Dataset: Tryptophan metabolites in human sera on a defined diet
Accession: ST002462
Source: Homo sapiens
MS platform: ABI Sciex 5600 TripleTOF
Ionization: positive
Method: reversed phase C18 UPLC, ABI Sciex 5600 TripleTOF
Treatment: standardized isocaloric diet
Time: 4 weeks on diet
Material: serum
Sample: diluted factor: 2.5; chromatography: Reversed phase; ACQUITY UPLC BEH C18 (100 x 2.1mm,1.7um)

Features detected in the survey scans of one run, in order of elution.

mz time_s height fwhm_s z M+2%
104.018 228 1.4e2 12 - -
271.146 228 1.3e2 11 - -
158.169 228 1.3e2 12 - -
109.038 228 1.2e2 18 - -
159.127 228 9.5e1 14 - -
281.083 228 8.9e1 12 - -
167.124 228 8.6e1 14 - -
138.069 228 8.4e1 44 - -
108.090 228 8.3e1 25 - -
216.112 228 5.9e1 18 - -
181.104 230 5.9e2 14 - -
213.134 230 3.2e2 11 - -
163.090 230 3.2e2 14 - -
135.092 230 2.2e2 18 - -
153.105 230 1.8e2 9 - -
270.918 230 1.5e2 32 - -
161.987 230 7.9e1 18 - -
143.121 230 7.6e1 41 - -
149.075 230 6.5e1 34 - -
148.991 230 3.2e1 18 - -
231.144 237 3.6e2 14 - -
179.125 237 8.9e1 32 - -
98.104 237 5.9e1 18 - -
201.973 239 4.5e1 30 - -
83.946 239 2.7e1 9 - -
168.119 242 1.2e2 25 - -
236.196 242 8.0e1 14 - -
221.138 242 5.8e1 11 - -
72.085 244 9.9e1 28 - -
245.130 244 7.1e1 12 - -
81.023 244 5.2e1 23 - -
225.282 246 5.5e2 12 - -
201.131 246 4.6e2 9 - -
166.102 246 3.9e2 9 - -
81.076 246 3.7e2 12 - -
133.078 246 3.5e2 12 - -
149.106 246 3.1e2 23 - -
258.125 246 3.0e2 12 - -
391.332 246 2.9e2 16 - -
97.071 246 2.6e2 18 - -
153.142 246 2.4e2 12 - -
277.249 246 2.3e2 25 - -
245.123 246 2.3e2 25 - -
172.009 246 2.3e2 12 - -
125.070 246 1.8e2 12 - -
79.060 246 1.8e2 18 - -
196.931 246 1.8e2 18 - -
142.979 246 1.6e2 25 - -
230.129 246 1.6e2 7 - -
110.969 246 1.5e2 12 - -
327.113 246 1.5e2 23 - -
113.069 246 1.4e2 9 - -
369.392 246 1.3e2 14 - -
271.290 246 1.3e2 18 - -
174.131 246 1.2e2 18 - -
134.082 246 1.2e2 14 - -
86.102 246 1.2e2 12 - -
126.104 246 1.2e2 18 - -
100.120 246 1.1e2 21 - -
120.091 246 1.1e2 16 - -
185.099 246 1.1e2 25 - -
117.065 246 1.1e2 12 - -
177.071 246 1.1e2 18 - -
193.939 246 1.1e2 39 - -
383.337 246 1.0e2 16 - -
219.085 246 9.2e1 21 - -
77.044 246 9.1e1 18 - -
195.142 246 8.0e1 16 - -
159.129 246 6.6e1 16 - -
137.072 249 5.6e2 18 - -
109.074 249 2.8e2 9 - -
87.051 249 2.6e2 9 - -
231.202 249 2.0e2 60 - -
115.049 249 1.6e2 16 - -
127.087 249 1.6e2 9 - -
179.123 249 8.1e1 28 - -
132.975 249 5.4e1 34 - -
223.930 249 5.4e1 14 - -
70.070 249 4.8e1 97 - -
115.096 249 4.8e1 39 - -
213.944 249 4.0e1 25 - -
268.992 249 3.8e1 25 - -
195.933 251 3.8e2 28 - -
236.965 251 3.5e2 37 - -
219.197 251 3.3e2 25 - -
129.081 251 3.2e2 25 - -
208.965 251 3.0e2 28 - -
341.132 251 2.9e2 23 - -
241.278 251 2.7e2 18 - -
156.981 251 2.4e2 18 - -
249.213 251 2.1e2 14 - -
157.100 251 1.7e2 9 - -
171.014 251 1.6e2 14 - -
94.973 251 1.6e2 18 - -
123.127 251 1.4e2 14 - -
87.950 251 1.2e2 28 - -
225.987 251 1.2e2 21 - -
221.176 251 1.1e2 14 - -
193.141 251 1.1e2 18 - -
185.135 251 1.1e2 14 - -
147.127 251 9.7e1 21 - -
135.129 251 9.3e1 25 - -
355.111 251 9.0e1 32 - -
270.307 251 8.5e1 14 - -
154.979 251 8.4e1 18 - -
170.098 251 7.8e1 46 - -
111.974 251 6.3e1 34 - -
136.124 251 5.1e1 18 - -
175.056 251 4.2e1 21 - -
155.121 253 2.6e2 23 - -
367.339 253 1.9e2 30 - -
137.107 253 1.8e2 11 - -
209.099 253 1.5e2 14 - -
197.931 253 1.0e2 23 - -
235.194 253 9.0e1 28 - -
121.039 253 4.6e1 44 - -
55.057 253 3.1e1 21 - -
153.105 258 4.2e2 18 - -
211.117 258 2.9e2 9 - -
135.092 258 1.4e2 18 - -
253.208 258 6.9e1 14 - -
305.193 260 5.9e2 11 - -
139.088 260 5.4e2 11 - -
283.206 260 4.0e2 9 - -
141.001 260 2.6e2 23 - -
205.109 260 2.3e2 11 - -
111.089 260 2.1e2 11 - -
111.054 260 2.1e2 11 - -
328.272 260 1.9e2 9 - -
288.139 260 1.8e2 14 - -
200.096 260 1.5e2 16 - -
104.018 260 1.4e2 9 - -
82.019 260 1.4e2 7 - -
141.084 260 1.4e2 14 - -
91.513 260 1.2e2 16 - -
165.107 260 1.1e2 23 - -
93.077 260 1.1e2 11 - -
133.040 260 6.3e1 67 - -
182.101 260 5.9e1 28 - -
306.154 262 7.2e1 18 - -
184.904 262 5.0e1 28 - -
75.049 262 4.5e1 92 - -
150.140 262 3.2e1 16 - -
114.137 265 6.0e2 14 - -
160.148 265 3.6e2 18 - -
139.019 269 1.8e2 23 - -
69.018 269 9.4e1 11 - -
68.998 269 4.7e1 39 - -
126.976 272 2.7e2 87 - -
73.950 272 1.2e2 87 - -
223.088 272 5.8e1 32 - -
97.108 272 5.6e1 46 - -
75.950 272 4.9e1 18 - -
83.055 272 4.8e1 28 - -
155.015 272 4.2e1 18 - -
148.948 272 3.7e1 14 - -
180.117 274 5.6e2 11 - -
243.910 274 2.5e2 9 - -
227.152 274 2.1e2 23 - -
167.121 274 2.1e2 9 - -
209.138 274 2.1e2 28 - -
170.135 274 1.8e2 11 - -
128.079 274 1.6e2 18 - -
210.948 274 1.6e2 21 - -
139.051 274 1.4e2 25 - -
327.111 274 1.3e2 9 - -
124.051 274 1.3e2 34 - -
96.052 274 1.2e2 16 - -
154.981 274 1.1e2 18 - -
369.392 274 1.0e2 25 - -
217.882 274 1.0e2 18 - -
131.941 274 7.3e1 11 - -
200.148 274 6.4e1 44 - -
132.014 274 6.0e1 37 - -
270.310 274 5.9e1 23 - -
105.078 274 3.6e1 14 - -
195.932 276 5.7e2 53 - -
95.093 276 3.4e2 9 - -
137.108 276 3.1e2 14 - -
155.121 276 2.3e2 14 - -
71.934 276 2.2e2 25 - -
119.096 276 1.3e2 14 - -
143.047 276 1.2e2 48 - -
158.170 276 6.5e1 18 - -
85.001 276 5.0e1 46 - -
136.074 278 5.0e2 21 - -
141.971 278 4.9e2 18 - -
279.123 278 4.5e2 11 - -
114.981 278 4.1e2 14 - -
353.355 278 3.6e2 14 - -
190.952 278 3.3e2 16 - -
465.496 278 3.2e2 16 - -
102.100 278 2.6e2 14 - -
197.099 278 2.3e2 16 - -
124.098 278 2.0e2 7 - -
135.957 278 1.9e2 41 - -
116.982 278 1.9e2 11 - -
138.991 278 1.8e2 18 - -
175.993 278 1.8e2 21 - -
130.097 278 1.8e2 14 - -
94.072 278 1.6e2 14 - -
102.022 278 1.4e2 11 - -
113.044 278 1.3e2 18 - -
125.071 278 1.2e2 21 - -
121.110 278 1.1e2 9 - -
174.129 278 1.1e2 14 - -
171.095 278 1.1e2 14 - -
152.084 278 1.1e2 18 - -
99.957 278 1.0e2 16 - -
133.941 278 9.9e1 11 - -
91.512 278 9.9e1 18 - -
185.004 278 9.4e1 23 - -
191.126 278 7.1e1 28 - -
88.082 278 5.0e1 25 - -
171.117 281 5.1e2 25 - -
195.121 281 4.2e2 11 - -
177.108 281 2.9e2 12 - -
144.115 281 1.5e2 37 - -
125.111 281 1.5e2 18 - -
107.095 281 1.4e2 21 - -
97.072 281 1.4e2 16 - -
56.968 283 1.6e2 55 - -
120.055 285 2.7e2 18 - -
223.155 285 1.2e2 18 - -
108.053 285 7.5e1 41 - -
77.044 285 6.5e1 23 - -
153.069 285 6.0e1 46 - -
107.057 285 3.5e1 14 - -
234.007 288 2.5e2 21 - -
258.914 288 1.6e2 14 - -
249.215 288 1.4e2 37 - -
85.035 288 1.3e2 14 - -
182.980 288 1.2e2 23 - -
184.115 288 1.1e2 23 - -
157.098 288 1.0e2 18 - -
143.095 288 8.9e1 28 - -
185.134 288 7.5e1 18 - -
303.919 288 5.8e1 18 - -
148.109 288 5.7e1 23 - -
160.979 288 5.6e1 14 - -
123.127 288 5.5e1 14 - -
165.078 288 5.3e1 14 - -
61.011 290 1.0e2 39 - -
253.132 292 4.2e2 18 - -
213.134 292 4.2e2 11 - -
279.191 292 3.0e2 14 - -
392.331 292 2.9e2 14 - -
195.121 292 2.7e2 11 - -
155.095 292 2.6e2 14 - -
221.177 292 1.4e2 11 - -
86.066 292 1.1e2 51 - -
196.934 292 9.1e1 9 - -
95.056 292 4.8e1 21 - -
91.061 295 2.6e2 14 - -
84.050 295 1.9e2 32 - -
267.150 295 1.7e2 23 - -
115.097 295 7.0e1 25 - -
239.113 297 3.8e2 11 - -
186.974 297 3.6e2 18 - -
335.163 297 3.5e2 16 - -
129.079 297 3.0e2 11 - -
140.081 297 2.3e2 28 - -
203.073 297 2.3e2 34 - -
110.969 297 2.3e2 14 - -
187.079 297 1.9e2 39 - -
113.116 297 1.8e2 14 - -
90.513 297 1.8e2 14 - -
313.178 297 1.7e2 25 - -
124.096 297 1.6e2 18 - -
113.043 297 1.5e2 14 - -
158.097 297 1.3e2 18 - -
121.076 297 1.2e2 14 - -
167.087 297 1.1e2 41 - -
140.000 297 1.0e2 64 - -
163.955 297 9.5e1 14 - -
98.068 297 8.7e1 25 - -
100.120 297 8.1e1 51 - -
179.125 297 7.9e1 18 - -
101.948 297 5.9e1 14 - -
213.944 297 5.9e1 14 - -
143.948 297 5.8e1 21 - -
162.013 297 4.7e1 18 - -
95.093 299 2.6e2 16 - -
172.150 299 1.4e2 14 - -
111.972 299 5.1e1 18 - -
165.106 304 1.4e2 30 - -
131.128 304 3.9e1 25 - -
129.067 306 3.1e2 11 - -
197.140 306 2.8e2 18 - -
305.190 306 2.2e2 16 - -
148.052 306 2.0e2 9 - -
120.091 308 5.6e2 9 - -
166.103 308 1.5e2 18 - -
53.847 308 8.3e1 80 - -
72.086 308 5.1e1 41 - -
67.027 308 4.3e1 18 - -
149.089 311 3.9e2 7 1 -
219.196 311 3.0e2 23 - -
213.131 311 2.7e2 21 - -
249.213 311 1.9e2 32 - -
103.963 311 1.7e2 16 - -
100.083 311 1.6e2 25 - -
355.114 311 1.5e2 9 - -
297.294 311 1.3e2 23 - -
258.122 311 1.3e2 14 - -
118.949 311 9.9e1 28 - -
223.930 311 9.7e1 28 - -
182.098 311 8.8e1 25 - -
181.951 311 8.8e1 62 - -
146.072 311 7.1e1 25 - -
122.090 311 5.7e1 16 - -
141.176 311 4.6e1 21 - -
143.121 313 4.0e1 23 - -
215.147 315 4.3e2 21 - -
369.394 315 1.0e2 23 - -
261.176 315 8.3e1 18 - -
158.171 315 4.5e1 18 - -
183.120 318 4.8e2 9 - -
137.109 318 1.8e2 9 - -
221.144 318 8.3e1 16 - -
199.115 318 5.4e1 14 - -
132.014 318 5.1e1 60 - -
135.056 320 7.6e1 14 - -
116.985 320 7.0e1 14 - -
253.133 320 5.9e1 9 - -
180.118 322 6.3e1 28 - -
123.090 324 5.8e2 11 - -
95.093 324 2.8e2 16 - -
105.078 324 1.6e2 16 - -
312.273 324 8.6e1 12 - -
79.060 324 5.7e1 25 - -
145.063 327 1.8e2 21 - -
267.209 327 1.4e2 12 - -
235.120 327 1.0e2 51 - -
290.198 327 9.7e1 14 - -
243.909 327 6.9e1 39 - -
85.001 327 5.2e1 44 - -
83.946 327 4.2e1 41 - -
56.015 327 3.2e1 14 - -
213.132 329 3.3e2 7 - -
190.952 329 2.8e2 67 - -
117.970 329 2.2e2 9 - -
234.117 329 1.9e2 14 - -
141.082 329 1.6e2 11 - -
111.127 329 1.6e2 18 - -
413.316 329 1.6e2 14 - -
223.930 329 1.5e2 16 - -
93.076 329 1.4e2 14 - -
373.143 329 1.3e2 23 - -
172.008 329 1.2e2 21 - -
230.127 329 1.1e2 51 - -
156.119 329 1.1e2 30 - -
305.190 329 1.0e2 25 - -
303.916 329 1.0e2 18 - -
367.343 329 9.6e1 32 - -
123.128 329 9.2e1 34 - -
87.950 329 9.0e1 18 - -
128.118 329 8.8e1 18 - -
125.996 329 8.4e1 30 - -
100.940 329 8.4e1 14 - -
121.075 329 8.2e1 23 - -
144.079 329 7.5e1 53 - -
148.948 329 6.6e1 41 - -
102.962 329 6.3e1 46 - -
257.166 329 6.0e1 25 - -
108.053 329 5.2e1 25 - -
131.943 329 4.3e1 14 - -
255.259 329 4.0e1 16 - -
154.104 331 1.0e2 23 - -
70.996 331 6.9e1 32 - -
152.085 331 5.6e1 18 - -
258.044 334 5.6e2 14 - -
141.103 334 5.6e2 11 - -
126.975 334 2.8e2 64 - -
140.082 334 2.1e2 37 - -
269.170 334 1.8e2 7 - -
229.165 334 1.8e2 18 - -
124.096 334 1.8e2 23 - -
86.103 334 1.7e2 14 - -
201.094 334 1.3e2 16 - -
81.076 334 1.3e2 25 - -
142.100 334 1.0e2 41 - -
221.138 334 1.0e2 41 - -
172.115 334 8.5e1 53 - -
166.104 334 8.3e1 14 - -
177.070 334 7.8e1 23 - -
201.027 334 6.6e1 14 - -
174.094 334 6.2e1 23 - -
232.140 334 5.4e1 14 - -
135.093 336 5.0e2 11 - -
125.107 336 4.4e2 9 - -
107.095 336 2.6e2 9 - -
303.174 336 1.5e2 16 - -
127.085 336 8.2e1 18 - -
256.293 336 7.6e1 23 - -
74.942 336 3.8e1 25 - -
167.089 338 1.8e2 11 - -
371.147 338 1.3e2 21 - -
235.195 338 1.1e2 28 - -
196.931 338 1.1e2 21 - -
